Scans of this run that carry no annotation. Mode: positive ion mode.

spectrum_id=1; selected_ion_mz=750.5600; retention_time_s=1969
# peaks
663.4804(15) / 665.1713(43) / 690.6749(32) / 691.5259(16) / 692.3419(33) /
715.5966(18) / 731.8241(16) / 732.6201(34) / 733.3896(23) / 750.5620(100)

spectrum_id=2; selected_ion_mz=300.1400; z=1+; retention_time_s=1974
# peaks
137.0877(14) / 168.0722(14) / 169.1101(19) / 185.0632(30) / 212.1836(21) /
238.9600(24) / 239.8702(39) / 242.1698(17) / 282.1376(38) / 283.1970(100)

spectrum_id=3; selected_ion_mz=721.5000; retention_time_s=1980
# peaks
123.0414(81) / 137.0571(48) / 181.0823(52) / 195.0982(58) / 197.0784(73) /
211.0947(57) / 357.1476(99) / 371.1622(100) / 372.1664(72) / 595.3337(54)

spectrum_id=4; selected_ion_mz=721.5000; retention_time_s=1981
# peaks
475.2899(23) / 531.2888(18) / 585.1135(18) / 591.1757(39) / 595.3036(43) /
647.1415(22) / 661.3761(100) / 663.3888(37) / 702.6054(28) / 703.6245(69)

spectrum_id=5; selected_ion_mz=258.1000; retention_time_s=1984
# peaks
118.9267(6) / 127.9060(11) / 197.1272(5) / 198.0933(17) / 212.1396(6) /
216.0959(9) / 223.1408(8) / 229.2518(6) / 240.0414(77) / 241.0467(100)

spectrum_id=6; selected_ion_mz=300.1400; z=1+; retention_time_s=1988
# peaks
113.0544(42) / 168.0456(82) / 171.0198(34) / 189.2099(34) / 237.1380(89) /
240.1630(41) / 264.2259(46) / 264.8845(69) / 282.1370(65) / 283.1369(100)

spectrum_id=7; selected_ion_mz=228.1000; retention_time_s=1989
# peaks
112.0366(18) / 167.9915(41) / 169.0654(20) / 170.0924(57) / 185.9972(44) /
187.0682(34) / 192.1321(35) / 208.9450(19) / 210.1723(100) / 211.0891(72)

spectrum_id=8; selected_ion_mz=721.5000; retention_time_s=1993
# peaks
123.0417(92) / 137.0574(40) / 195.1004(31) / 197.0777(60) / 255.1187(32) /
357.1463(67) / 371.1624(100) / 372.1682(47) / 385.1784(43) / 595.3358(52)

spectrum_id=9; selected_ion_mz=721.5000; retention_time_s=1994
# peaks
387.1797(23) / 591.2961(44) / 595.4786(50) / 636.3640(36) / 661.4630(75) /
662.7156(24) / 663.5587(30) / 702.7709(50) / 703.6119(100) / 704.5275(37)

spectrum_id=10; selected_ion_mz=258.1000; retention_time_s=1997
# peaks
171.0742(7) / 198.2504(15) / 199.1378(6) / 212.0882(10) / 213.0528(11) /
216.1757(15) / 216.9586(10) / 222.2433(6) / 240.1621(47) / 241.2177(100)

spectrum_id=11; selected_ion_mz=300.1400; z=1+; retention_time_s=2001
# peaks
114.1043(20) / 186.9065(11) / 205.1849(33) / 220.8620(36) / 245.1768(10) /
256.0383(9) / 258.2476(23) / 265.0880(23) / 282.0333(68) / 282.9503(100)

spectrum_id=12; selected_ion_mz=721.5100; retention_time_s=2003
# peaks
123.0417(60) / 181.0836(35) / 195.0981(34) / 197.0776(62) / 255.1185(42) /
357.1472(51) / 371.1609(100) / 372.1671(45) / 595.3439(36) / 605.3663(38)

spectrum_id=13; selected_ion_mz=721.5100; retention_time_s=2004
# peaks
585.0131(42) / 591.2907(42) / 595.2346(43) / 633.3920(41) / 636.2551(54) /
661.4035(88) / 663.2592(41) / 702.4984(43) / 703.4969(100) / 704.4965(55)

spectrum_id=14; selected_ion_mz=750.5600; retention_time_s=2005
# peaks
109.1366(30) / 123.0404(44) / 319.7367(30) / 337.1363(31) / 476.0705(36) /
750.5682(100)

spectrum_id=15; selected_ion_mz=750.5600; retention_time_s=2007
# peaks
618.4449(21) / 663.4556(29) / 665.1740(41) / 689.8311(27) / 690.5282(32) /
692.4228(100) / 706.8444(24) / 714.8309(21) / 732.5827(39) / 733.6565(23)

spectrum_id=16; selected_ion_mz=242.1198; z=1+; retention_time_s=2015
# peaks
98.0705(12) / 169.0743(21) / 181.9432(100) / 182.9828(21) / 184.0545(13) /
200.0654(25) / 205.2378(9) / 223.1856(9) / 224.2148(54) / 225.2197(28)

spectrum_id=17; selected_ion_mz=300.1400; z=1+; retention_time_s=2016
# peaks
123.0841(37) / 152.1995(30) / 184.0833(17) / 209.2422(27) / 228.1166(20) /
245.2182(42) / 256.1971(15) / 263.9272(44) / 282.2122(67) / 283.1479(100)

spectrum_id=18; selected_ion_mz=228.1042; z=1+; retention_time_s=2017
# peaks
152.0875(9) / 168.0182(52) / 169.0012(42) / 170.1501(37) / 182.2327(21) /
186.1349(16) / 186.8970(26) / 193.1527(19) / 210.1165(100) / 211.0794(52)

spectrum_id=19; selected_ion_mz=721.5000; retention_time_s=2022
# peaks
123.0412(68) / 181.0840(59) / 197.0779(43) / 253.1406(47) / 255.1198(63) /
343.1295(38) / 357.1450(88) / 371.1623(100) / 372.1653(89) / 595.3383(60)

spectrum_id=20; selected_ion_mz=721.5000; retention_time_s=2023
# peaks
533.1961(28) / 591.4306(37) / 595.3661(36) / 633.4451(25) / 647.5623(30) /
661.3716(100) / 663.3524(32) / 702.6288(57) / 703.5336(86) / 704.5414(27)

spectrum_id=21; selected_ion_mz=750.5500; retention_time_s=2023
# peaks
107.0248(51) / 126.8898(45) / 169.9081(43) / 264.0260(45) / 355.6831(44) /
505.3452(39) / 672.2045(58) / 692.3148(100)

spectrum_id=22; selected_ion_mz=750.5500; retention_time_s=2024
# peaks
614.1774(25) / 663.4683(24) / 665.0359(57) / 690.4893(93) / 691.3900(35) /
692.3138(100) / 693.3542(48) / 731.8013(37) / 732.5142(77) / 733.5840(33)

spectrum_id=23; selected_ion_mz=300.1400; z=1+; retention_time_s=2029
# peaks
97.9965(15) / 208.1165(14) / 224.2779(18) / 227.0031(27) / 240.0173(45) /
242.1480(19) / 244.9564(14) / 252.0981(12) / 282.1216(100) / 283.0696(93)

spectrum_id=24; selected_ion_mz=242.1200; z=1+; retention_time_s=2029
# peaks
128.1301(10) / 169.0607(38) / 182.0912(100) / 183.0230(20) / 184.0609(26) /
196.2291(15) / 199.9931(18) / 205.1744(11) / 224.1305(93) / 225.0938(58)

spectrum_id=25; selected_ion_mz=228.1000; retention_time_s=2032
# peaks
140.1273(22) / 168.0097(65) / 170.0844(72) / 182.0896(32) / 185.2119(16) /
186.1511(22) / 192.2414(71) / 193.1468(21) / 210.1397(100) / 211.1635(49)

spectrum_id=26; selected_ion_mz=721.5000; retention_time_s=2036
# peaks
123.0413(63) / 181.0825(51) / 195.0987(37) / 197.0779(45) / 211.0942(36) /
357.1460(52) / 371.1631(100) / 372.1680(53) / 595.3381(49) / 661.4462(35)

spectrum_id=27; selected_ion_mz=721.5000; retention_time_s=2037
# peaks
531.3116(38) / 533.4783(35) / 591.4434(44) / 595.2960(35) / 647.5352(34) /
661.5574(100) / 663.4994(49) / 702.7426(35) / 703.6986(89) / 704.6475(58)

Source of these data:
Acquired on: LTQ Velos ETD
Study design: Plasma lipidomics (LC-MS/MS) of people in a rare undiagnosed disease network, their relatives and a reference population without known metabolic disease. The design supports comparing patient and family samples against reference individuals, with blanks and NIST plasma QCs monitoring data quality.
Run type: blank
Method: LC-MS/MS lipidomics positive mode
Project: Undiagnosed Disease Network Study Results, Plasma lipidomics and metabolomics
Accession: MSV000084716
